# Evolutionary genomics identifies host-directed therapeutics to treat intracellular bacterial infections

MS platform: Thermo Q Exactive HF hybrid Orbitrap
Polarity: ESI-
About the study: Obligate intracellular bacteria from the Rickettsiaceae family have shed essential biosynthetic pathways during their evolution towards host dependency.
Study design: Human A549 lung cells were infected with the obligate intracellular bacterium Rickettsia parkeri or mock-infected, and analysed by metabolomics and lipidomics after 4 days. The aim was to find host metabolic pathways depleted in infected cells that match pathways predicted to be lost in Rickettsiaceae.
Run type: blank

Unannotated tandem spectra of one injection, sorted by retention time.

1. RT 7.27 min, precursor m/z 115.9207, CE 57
strong (>30%): 99.9258 115.9207
medium (5-30%): 69.0821

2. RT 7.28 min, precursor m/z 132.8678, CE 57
strong (>30%): 132.8679
weak (<5%): 92.9043 115.9201

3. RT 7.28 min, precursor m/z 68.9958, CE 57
strong (>30%): 68.9957
medium (5-30%): 51.0268
weak (<5%): 57.3862 65.5702

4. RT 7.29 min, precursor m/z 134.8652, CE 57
strong (>30%): 134.8654
weak (<5%): 104.9269

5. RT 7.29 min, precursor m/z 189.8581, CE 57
strong (>30%): 143.8651 161.8757 61.9883
medium (5-30%): 189.8580 101.9520

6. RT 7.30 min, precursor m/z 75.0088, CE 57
strong (>30%): 75.0088
weak (<5%): 72.9930

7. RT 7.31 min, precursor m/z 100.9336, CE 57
strong (>30%): 99.9259
medium (5-30%): 100.9332 100.9260 100.9052

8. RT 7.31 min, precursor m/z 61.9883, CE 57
strong (>30%): 61.9883

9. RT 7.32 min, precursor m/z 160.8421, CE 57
strong (>30%): 160.8422
weak (<5%): 116.9277

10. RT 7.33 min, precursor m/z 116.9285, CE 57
strong (>30%): 116.9285 99.9259
weak (<5%): 73.0292

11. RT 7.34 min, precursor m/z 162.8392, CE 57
strong (>30%): 162.8392
weak (<5%): 118.9927 108.9275

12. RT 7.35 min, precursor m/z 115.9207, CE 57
strong (>30%): 99.9258 115.9207
medium (5-30%): 54.0545

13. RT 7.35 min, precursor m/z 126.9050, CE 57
strong (>30%): 126.9050
weak (<5%): 75.8078 106.1745 106.2018 122.7152

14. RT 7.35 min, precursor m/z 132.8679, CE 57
strong (>30%): 132.8679
weak (<5%): 115.9214 96.8650

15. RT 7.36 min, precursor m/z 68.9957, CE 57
strong (>30%): 68.9958
weak (<5%): 60.3423 64.3254

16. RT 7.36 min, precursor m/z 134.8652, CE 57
strong (>30%): 134.8654
weak (<5%): 65.9845 70.8938 113.0037

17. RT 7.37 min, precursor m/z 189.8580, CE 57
strong (>30%): 143.8651 161.8758 61.9883
medium (5-30%): 189.8582
weak (<5%): 145.9420 101.9519

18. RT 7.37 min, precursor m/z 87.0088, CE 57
strong (>30%): 87.0085 74.9712

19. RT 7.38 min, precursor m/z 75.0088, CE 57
strong (>30%): 75.0087
medium (5-30%): 72.9931
weak (<5%): 69.0526

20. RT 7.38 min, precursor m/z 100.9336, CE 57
strong (>30%): 100.9337 97.9627

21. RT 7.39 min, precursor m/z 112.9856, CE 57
strong (>30%): 68.9958

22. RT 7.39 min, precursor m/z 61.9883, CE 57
strong (>30%): 61.9883

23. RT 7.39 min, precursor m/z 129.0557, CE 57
strong (>30%): 104.9252 109.5827 77.1860 77.7953

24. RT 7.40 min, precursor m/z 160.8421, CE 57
strong (>30%): 160.8422
weak (<5%): 116.9282 118.9828

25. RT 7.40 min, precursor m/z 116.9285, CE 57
strong (>30%): 116.9285 99.9258
weak (<5%): 73.0294

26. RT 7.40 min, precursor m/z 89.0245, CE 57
strong (>30%): 89.0245
weak (<5%): 84.7116

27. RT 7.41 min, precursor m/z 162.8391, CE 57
strong (>30%): 162.8392
weak (<5%): 118.9927 92.9959 62.0162 85.1089

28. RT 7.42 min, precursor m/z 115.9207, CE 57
strong (>30%): 99.9258 115.9209
medium (5-30%): 112.9467

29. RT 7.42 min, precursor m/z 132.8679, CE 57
strong (>30%): 132.8678
weak (<5%): 115.6681 68.5495 75.8053 51.5975 96.5140

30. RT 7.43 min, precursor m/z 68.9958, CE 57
strong (>30%): 68.9957

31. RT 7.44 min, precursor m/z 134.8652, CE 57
strong (>30%): 134.8654
weak (<5%): 104.9156 109.9732

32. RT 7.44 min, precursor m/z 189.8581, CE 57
strong (>30%): 143.8651 161.8757 61.9882
medium (5-30%): 189.8580 101.9520

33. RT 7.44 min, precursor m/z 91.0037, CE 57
strong (>30%): 51.0236

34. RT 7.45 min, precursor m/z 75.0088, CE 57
strong (>30%): 75.0088
medium (5-30%): 72.9927 58.5044
weak (<5%): 60.2122

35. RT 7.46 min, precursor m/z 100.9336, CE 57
strong (>30%): 100.9333 75.7997 62.6439 58.6055 73.7203

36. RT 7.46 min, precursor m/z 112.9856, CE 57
strong (>30%): 68.9958

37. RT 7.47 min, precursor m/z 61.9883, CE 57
strong (>30%): 61.9883

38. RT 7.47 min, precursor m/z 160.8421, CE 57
strong (>30%): 160.8421
weak (<5%): 116.9286

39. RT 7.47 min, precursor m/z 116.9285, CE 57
strong (>30%): 116.9285 99.9258
medium (5-30%): 73.0295

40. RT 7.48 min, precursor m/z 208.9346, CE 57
strong (>30%): 173.2247 179.4227 154.9468 145.0075 139.7620 55.4563 75.4001 148.7319 64.3746

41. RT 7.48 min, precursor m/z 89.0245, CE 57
strong (>30%): 89.0244
weak (<5%): 84.1002

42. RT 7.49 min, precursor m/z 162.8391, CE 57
strong (>30%): 162.8392
weak (<5%): 118.9923 92.9959 96.1133

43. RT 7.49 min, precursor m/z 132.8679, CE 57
strong (>30%): 132.8679
weak (<5%): 61.4448 73.6698 96.0829 92.6197 65.1149

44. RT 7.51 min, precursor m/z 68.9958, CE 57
strong (>30%): 68.9958
weak (<5%): 54.7912 53.8272

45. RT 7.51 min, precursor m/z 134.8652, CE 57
strong (>30%): 134.8654
weak (<5%): 134.8402 134.8956

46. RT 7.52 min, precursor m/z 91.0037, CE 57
strong (>30%): 74.1290 82.1123

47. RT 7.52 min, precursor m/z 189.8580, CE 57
strong (>30%): 143.8652 161.8757 61.9883
medium (5-30%): 189.8573 101.9516 145.9407

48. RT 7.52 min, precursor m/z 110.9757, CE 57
strong (>30%): 80.9652
medium (5-30%): 80.2898 61.0286 60.7796 57.4046 62.4793

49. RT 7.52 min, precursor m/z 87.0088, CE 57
strong (>30%): 87.0087 55.2082

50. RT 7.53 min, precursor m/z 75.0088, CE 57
strong (>30%): 75.0087
weak (<5%): 68.2421

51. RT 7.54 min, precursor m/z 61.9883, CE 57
strong (>30%): 61.9883

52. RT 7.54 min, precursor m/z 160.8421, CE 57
strong (>30%): 160.8421
weak (<5%): 116.9286 58.0830 84.8649 96.8560

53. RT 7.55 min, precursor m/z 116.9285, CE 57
strong (>30%): 116.9285 99.9258
medium (5-30%): 73.0294

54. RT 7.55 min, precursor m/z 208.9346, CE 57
strong (>30%): 108.7742 139.8078 62.1287 62.1327 59.5441

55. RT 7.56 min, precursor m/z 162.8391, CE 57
strong (>30%): 162.8391
weak (<5%): 118.9924 92.9956 112.1485 98.9244 104.9518

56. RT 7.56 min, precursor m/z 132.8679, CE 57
strong (>30%): 132.8678
weak (<5%): 55.2713 64.6773 85.5660 118.4462 102.1784

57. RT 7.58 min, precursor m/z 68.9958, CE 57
strong (>30%): 68.9958
weak (<5%): 57.3220 54.2300

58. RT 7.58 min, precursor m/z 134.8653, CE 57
strong (>30%): 134.8654
weak (<5%): 57.8772 65.6597 127.7867 101.5470 123.8053 73.0917

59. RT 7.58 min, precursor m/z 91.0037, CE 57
strong (>30%): 59.3480 63.3831 70.6338

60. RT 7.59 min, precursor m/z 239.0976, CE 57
strong (>30%): 239.0975 152.0658 96.0755 148.0708
medium (5-30%): 160.8930 150.0863 183.9126 135.0633 181.8973 177.0970 195.1390 150.0493 86.0247
